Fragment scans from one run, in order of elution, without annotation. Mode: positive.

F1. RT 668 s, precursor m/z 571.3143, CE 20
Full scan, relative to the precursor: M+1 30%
61.039 81
95.085 18
149.132 16
157.100 17
163.117 14
191.176 25
211.149 13
217.149 20
256.215 12
282.225 10
299.235 100
300.234 74
301.240 15
317.244 69
318.247 28
335.215 13
335.254 67
337.260 16
395.271 21
430.300 18
475.265 16
496.298 14

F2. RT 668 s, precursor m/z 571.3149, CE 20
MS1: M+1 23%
44.049 15
61.038 77
121.098 19
138.095 8
147.116 25
203.139 43
205.160 17
227.175 15
239.172 16
272.245 15
281.221 29
282.226 12
299.232 100
300.235 12
316.988 11
317.243 16
335.253 50
343.139 18
359.201 18
396.177 13
526.359 26
528.276 25

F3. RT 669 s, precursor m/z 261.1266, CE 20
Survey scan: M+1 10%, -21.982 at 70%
52.894 8
55.053 63
57.934 46
58.034 70
68.098 8
117.860 8
154.184 8
157.815 8
217.225 16
220.118 27
247.054 68
261.128 100

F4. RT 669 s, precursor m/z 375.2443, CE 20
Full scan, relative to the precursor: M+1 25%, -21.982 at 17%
74.067 13
145.125 3
148.116 23
153.986 21
163.095 15
171.077 9
172.022 3
176.040 3
179.018 3
215.103 15
220.829 3
246.997 10
252.081 17
258.758 3
261.936 11
265.022 14
339.069 3
346.911 3
359.714 3
375.245 100

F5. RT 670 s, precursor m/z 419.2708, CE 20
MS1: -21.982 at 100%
55.054 18
65.021 4
121.017 4
157.867 4
160.029 10
194.045 15
204.926 4
207.816 4
213.037 14
214.080 15
250.093 9
281.169 23
286.139 15
320.988 4
321.988 4
329.229 14
340.146 33
357.229 20
359.213 9
366.669 4
419.272 100

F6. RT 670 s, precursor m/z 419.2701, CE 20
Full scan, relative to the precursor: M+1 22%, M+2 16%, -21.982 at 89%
56.966 41
67.054 50
71.048 20
155.008 66
188.013 32
188.071 16
190.959 34
197.054 37
197.131 22
217.017 34
227.066 20
265.107 34
265.193 20
274.119 35
305.244 32
309.121 29
323.946 18
333.150 34
335.077 17
361.195 28
409.314 11
419.268 100

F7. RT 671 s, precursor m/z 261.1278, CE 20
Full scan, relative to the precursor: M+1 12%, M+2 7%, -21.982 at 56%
64.051 8
94.940 27
105.078 37
111.887 8
116.944 8
145.815 8
209.069 8
214.088 12
225.204 8
235.094 24
247.063 28
261.125 100

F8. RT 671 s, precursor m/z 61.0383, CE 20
44.978 100
51.746 31

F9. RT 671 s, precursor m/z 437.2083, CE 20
67.053 47
97.101 38
98.066 35
132.107 35
141.016 38
149.077 72
179.178 45
217.034 41
219.062 31
225.105 58
227.204 52
243.179 45
251.173 27
261.180 100
262.180 46
263.163 36
339.289 38
345.141 20
353.210 19
384.293 22
427.306 28
437.205 80

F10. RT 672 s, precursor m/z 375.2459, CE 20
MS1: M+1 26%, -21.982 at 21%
55.052 11
122.057 14
140.916 12
141.094 2
220.026 2
235.022 2
246.936 5
258.098 2
269.325 2
269.867 2
276.109 8
293.202 10
312.968 8
317.290 2
333.254 2
352.082 2
375.245 100

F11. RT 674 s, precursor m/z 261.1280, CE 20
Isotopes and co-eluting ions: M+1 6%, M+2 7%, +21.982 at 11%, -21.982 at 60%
55.017 75
55.932 100
56.942 73
103.969 20
105.034 36
113.962 84
142.123 75
143.001 20
170.095 93
186.100 77
191.113 93
193.831 20
243.211 91
261.124 75

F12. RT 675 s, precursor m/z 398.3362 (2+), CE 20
44.014 50
45.033 100
71.086 65
74.033 47
80.950 47
106.087 59
119.085 41
121.098 37
128.146 68
162.948 39
180.136 63
219.080 42
222.185 48
237.146 36
247.204 33
263.251 57
279.227 35
286.964 45
318.170 45
333.251 35
360.238 34
401.135 36

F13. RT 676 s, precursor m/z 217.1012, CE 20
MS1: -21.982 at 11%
56.942 100
59.924 26
101.904 26
121.017 26
153.174 26
208.249 26

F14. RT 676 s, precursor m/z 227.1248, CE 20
41.038 23
43.017 26
43.053 21
45.034 55
55.054 100
65.824 4
67.053 16
69.069 39
76.157 4
79.054 22
80.850 4
88.386 4
95.867 4
98.645 4
110.667 4
110.985 4
119.384 4
121.890 4
128.877 4
133.098 8
163.694 4
171.280 4

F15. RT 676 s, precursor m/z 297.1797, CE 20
41.039 52
46.065 51
51.231 11
53.038 67
55.017 60
55.023 74
55.052 88
61.824 11
61.846 11
63.261 11
67.051 49
104.048 49
121.064 100
121.701 31
131.082 46
135.110 60
141.070 36
145.064 51
185.133 46
198.097 48
201.162 35
236.117 48

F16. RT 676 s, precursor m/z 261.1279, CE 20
48.848 6
61.009 23
71.049 23
72.344 6
79.869 6
82.346 6
89.998 6
92.451 6
131.081 32
131.572 6
148.733 6
155.958 34
158.373 6
161.941 32
178.536 6
205.047 13
205.917 6
207.098 33
261.127 100

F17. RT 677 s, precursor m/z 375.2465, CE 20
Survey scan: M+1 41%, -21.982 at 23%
130.074 9
131.142 2
140.961 7
153.985 2
165.090 6
211.823 2
232.075 12
249.135 13
279.100 7
290.182 11
319.933 2
336.752 2
359.218 10
375.246 100

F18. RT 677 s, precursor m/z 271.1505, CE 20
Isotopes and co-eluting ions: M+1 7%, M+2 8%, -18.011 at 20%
57.066 100
62.966 15
104.885 15
112.861 52
119.051 69
159.117 57
185.131 59
211.130 39

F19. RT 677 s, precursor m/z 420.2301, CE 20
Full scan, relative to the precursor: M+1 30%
57.085 74
62.061 72
68.090 14
96.064 14
127.961 14
129.064 74
189.091 69
194.025 75
227.090 66
236.963 14
259.907 14
316.185 62
318.167 37
323.216 23
378.372 86
404.252 48
413.209 14
420.225 100

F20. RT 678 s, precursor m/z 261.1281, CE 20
40.487 5
41.039 24
45.701 5
55.062 10
57.032 36
57.069 41
61.884 5
64.081 5
69.046 5
72.968 5
86.990 17
90.049 5
91.054 32
93.603 5
99.684 5
112.753 5
121.003 5
121.557 5
123.876 25
135.351 5
204.123 20
261.128 100

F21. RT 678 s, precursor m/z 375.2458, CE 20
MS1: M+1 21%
45.033 9
53.895 1
54.041 1
62.969 1
67.935 1
81.032 8
100.928 1
119.004 7
135.078 6
139.005 8
160.974 1
181.095 1
245.153 5
272.184 2
339.341 1
339.361 1
352.743 1
375.245 100

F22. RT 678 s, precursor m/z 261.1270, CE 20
42.033 71
43.016 51
55.054 54
57.572 10
65.130 32
70.144 10
74.846 10
91.595 10
97.785 11
107.046 72
109.098 48
116.136 10
137.089 16
143.301 10
152.063 29
156.743 10
175.392 10
185.129 56
196.995 10
204.081 24
235.145 47
261.128 100

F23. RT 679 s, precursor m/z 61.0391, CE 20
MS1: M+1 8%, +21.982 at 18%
41.160 26
48.595 26
52.099 26
56.620 26
61.038 100

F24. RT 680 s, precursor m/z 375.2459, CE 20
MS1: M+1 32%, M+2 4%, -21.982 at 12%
55.017 13
79.979 2
83.088 9
110.071 10
136.020 12
159.024 11
184.045 2
196.995 3
208.172 9
216.143 12
245.042 13
249.105 12
255.213 5
263.066 9
295.037 6
299.201 6
319.146 9
319.227 6
338.282 6
341.170 8
356.274 6
375.244 100

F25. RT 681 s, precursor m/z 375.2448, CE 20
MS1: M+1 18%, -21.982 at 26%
40.013 2
56.088 2
67.095 2
72.055 2
73.989 2
77.934 2
119.083 10
119.882 2
149.878 2
156.995 2
165.124 15
183.113 9
213.166 7
255.063 13
265.916 2
273.219 7
298.058 3
301.214 6
304.872 2
313.176 6
320.816 2
375.244 100

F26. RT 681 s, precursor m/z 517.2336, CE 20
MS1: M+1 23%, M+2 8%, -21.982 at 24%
105.069 26
119.085 15
123.113 33
137.130 27
163.107 17
199.020 14
217.027 25
219.146 40
265.180 12
286.254 23
325.268 25
337.228 35
339.193 20
341.204 73
341.253 18
342.207 22
375.251 19
441.202 33
459.090 10
459.281 30
469.327 12
517.230 100

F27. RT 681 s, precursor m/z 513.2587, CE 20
40.961 14
45.033 11
133.082 17
151.145 8
178.973 11
215.179 9
257.184 7
295.607 18
301.211 9
303.227 11
319.219 10
337.232 100
338.231 22
339.191 11
384.099 11
392.955 9
396.122 9
436.796 14
456.187 10
458.320 11
472.153 9
513.260 19

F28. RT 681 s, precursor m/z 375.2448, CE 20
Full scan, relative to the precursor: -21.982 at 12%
44.049 9
50.024 2
76.919 2
113.970 2
143.859 2
187.036 10
194.001 6
212.139 10
235.168 8
248.206 2
285.069 13
288.230 8
294.038 8
319.217 10
354.395 2
356.265 5
360.168 6
375.245 100

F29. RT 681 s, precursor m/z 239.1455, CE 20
40.834 4
43.018 91
43.055 25
45.033 100
49.103 4
51.853 24
55.053 22
58.065 27
72.611 4
87.376 4
89.060 16
104.473 4
107.059 4
109.292 4
123.079 15
128.909 20
131.397 4
150.494 4
156.806 4
198.126 4

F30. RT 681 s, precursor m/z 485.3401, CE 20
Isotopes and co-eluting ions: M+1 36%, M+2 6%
45.033 100
58.072 35
61.037 39
122.064 28
165.090 41
175.145 25
177.109 26
177.126 19
202.998 21
209.116 33
210.120 36
215.176 25
220.036 18
220.990 17
245.150 34
258.222 24
271.150 28
291.235 39
309.143 25
385.199 17
396.177 21
421.180 20

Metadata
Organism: Homo sapiens
Acquired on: Bruker TIMS tof MS
Preparation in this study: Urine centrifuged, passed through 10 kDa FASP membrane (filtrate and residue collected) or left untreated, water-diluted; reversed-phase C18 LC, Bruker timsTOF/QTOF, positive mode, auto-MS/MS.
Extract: FASP filtrate
Material: urine
Sample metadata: sample source: Urine; factor: Metabolite peak Area; chromatography: Reversed phase; Bruker Intensity Solo 1.8 C18-2 (2.1 × 100 mm 1.8 μm 90 Å)
Study: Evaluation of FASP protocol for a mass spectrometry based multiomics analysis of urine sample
